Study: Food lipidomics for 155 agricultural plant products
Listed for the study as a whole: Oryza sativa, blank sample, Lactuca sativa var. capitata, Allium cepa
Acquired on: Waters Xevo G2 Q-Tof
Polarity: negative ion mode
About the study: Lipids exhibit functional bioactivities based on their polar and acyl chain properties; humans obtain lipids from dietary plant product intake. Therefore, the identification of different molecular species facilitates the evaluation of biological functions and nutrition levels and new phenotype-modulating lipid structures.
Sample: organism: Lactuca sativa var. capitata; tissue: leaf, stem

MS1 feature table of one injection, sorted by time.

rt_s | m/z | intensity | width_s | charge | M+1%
396 | 928.710 | 2.2e2 | 2 | - | -
396 | 764.609 | 1.5e2 | 2 | - | -
396 | 842.588 | 2.8e2 | 3 | - | -
396 | 547.497 | 3.2e2 | 5 | - | -
396 | 937.543 | 2.8e2 | 3 | - | -
396 | 1441.930 | 2.6e2 | 1 | - | -
396 | 916.700 | 1.8e2 | 3 | - | -
397 | 174.958 | 2.6e2 | 1 | - | -
397 | 1058.789 | 3.6e2 | 3 | - | -
397 | 134.037 | 1.5e2 | 2 | - | -
397 | 617.560 | 3.5e2 | 3 | - | -
397 | 1019.801 | 3.3e2 | 2 | - | -
397 | 699.501 | 1.5e2 | 2 | - | -
397 | 939.528 | 1.5e2 | 2 | - | -
398 | 915.680 | 2.8e2 | 3 | - | -
398 | 130.043 | 1.6e2 | 4 | - | -
398 | 123.056 | 1.5e2 | 3 | - | -
398 | 608.499 | 1.3e2 | 2 | - | -
398 | 1057.784 | 3.2e2 | 3 | - | -
398 | 221.836 | 2.4e2 | 3 | - | -
398 | 320.714 | 2.2e2 | 2 | - | -
398 | 981.666 | 1.8e2 | 1 | - | -
398 | 783.708 | 1.5e2 | 2 | - | -
399 | 120.057 | 1.7e2 | 2 | - | -
399 | 219.848 | 3.0e2 | 4 | - | -
399 | 533.489 | 2.2e2 | 3 | - | -
400 | 888.705 | 4.6e2 | 3 | - | -
400 | 106.042 | 2.1e2 | 6 | - | -
400 | 914.691 | 2.4e2 | 3 | - | -
400 | 772.664 | 1.3e2 | 2 | - | -
400 | 181.936 | 1.4e2 | 4 | - | -
400 | 694.458 | 1.4e2 | 4 | - | -
401 | 952.507 | 2.4e2 | 3 | - | -
401 | 799.687 | 2.2e2 | 3 | - | -
401 | 542.545 | 2.7e2 | 1 | - | -
401 | 782.677 | 1.7e2 | 1 | 1 | 66
401 | 182.834 | 1.5e2 | 2 | - | -
401 | 697.492 | 1.2e2 | 3 | - | -
401 | 669.445 | 4.0e2 | 3 | - | -
401 | 199.809 | 3.1e2 | 2 | - | -
401 | 110.036 | 1.6e2 | 2 | - | -
401 | 1441.917 | 1.7e2 | 5 | - | -
402 | 615.541 | 3.5e2 | 5 | - | -
402 | 913.711 | 2.7e2 | 2 | - | -
402 | 533.488 | 2.6e2 | 2 | - | -
402 | 221.845 | 2.0e2 | 3 | - | -
402 | 324.718 | 1.4e2 | 3 | - | -
403 | 144.880 | 2.6e2 | 2 | - | -
403 | 824.556 | 2.0e2 | 2 | - | -
403 | 137.030 | 2.2e2 | 3 | - | -
403 | 1006.775 | 1.3e2 | 2 | - | -
404 | 199.806 | 3.7e2 | 3 | - | -
404 | 123.057 | 1.7e2 | 3 | - | -
404 | 134.037 | 1.6e2 | 3 | - | -
404 | 1442.930 | 1.3e2 | 2 | - | -
404 | 322.719 | 3.2e2 | 2 | - | -
404 | 257.825 | 1.2e2 | 3 | - | -
404 | 669.438 | 2.1e2 | 1 | - | -
404 | 769.429 | 1.7e2 | 1 | - | -
404 | 670.440 | 1.6e2 | 2 | - | -
404 | 148.049 | 1.5e2 | 2 | - | -
405 | 124.055 | 3.9e2 | 2 | - | -
405 | 110.045 | 1.4e2 | 2 | - | -
405 | 219.848 | 4.0e2 | 2 | - | -
405 | 142.882 | 2.5e2 | 2 | - | -
405 | 144.886 | 2.1e2 | 2 | - | -
405 | 320.713 | 3.5e2 | 2 | - | -
405 | 182.836 | 1.9e2 | 2 | - | -
405 | 533.491 | 4.6e2 | 4 | - | -
405 | 697.474 | 1.6e2 | 3 | - | -
406 | 197.807 | 4.7e2 | 3 | - | -
406 | 1444.950 | 2.7e2 | 3 | - | -
406 | 221.843 | 2.7e2 | 3 | - | -
406 | 914.682 | 1.3e2 | 3 | - | -
406 | 1418.917 | 1.2e2 | 2 | - | -
406 | 137.009 | 1.5e2 | 2 | - | -
406 | 1420.956 | 1.8e2 | 2 | - | -
406 | 146.964 | 1.5e2 | 2 | - | -
407 | 870.625 | 2.8e2 | 4 | - | -
407 | 322.715 | 2.5e2 | 1 | - | -
407 | 144.881 | 4.2e2 | 3 | - | -
408 | 195.809 | 5.3e2 | 7 | - | -
408 | 669.451 | 3.4e2 | 1 | - | -
408 | 506.505 | 1.7e2 | 2 | - | -
408 | 1446.923 | 1.6e2 | 3 | - | -
408 | 843.591 | 1.3e2 | 3 | - | -
408 | 1442.915 | 1.5e2 | 2 | - | -
408 | 160.843 | 2.0e2 | 3 | - | -
408 | 194.088 | 1.7e2 | 1 | - | -
408 | 130.043 | 1.5e2 | 2 | - | -
409 | 148.054 | 2.0e2 | 1 | - | -
409 | 696.468 | 2.0e2 | 2 | - | -
409 | 1443.951 | 3.5e2 | 3 | - | -
409 | 199.807 | 4.5e2 | 2 | - | -
409 | 1419.945 | 3.2e2 | 4 | - | -
410 | 842.589 | 3.5e2 | 1 | - | -
410 | 219.844 | 2.3e2 | 2 | - | -
410 | 1445.929 | 4.8e2 | 2 | - | -
410 | 693.450 | 4.8e2 | 7 | 1 | 28
410 | 669.446 | 2.2e2 | 2 | - | -
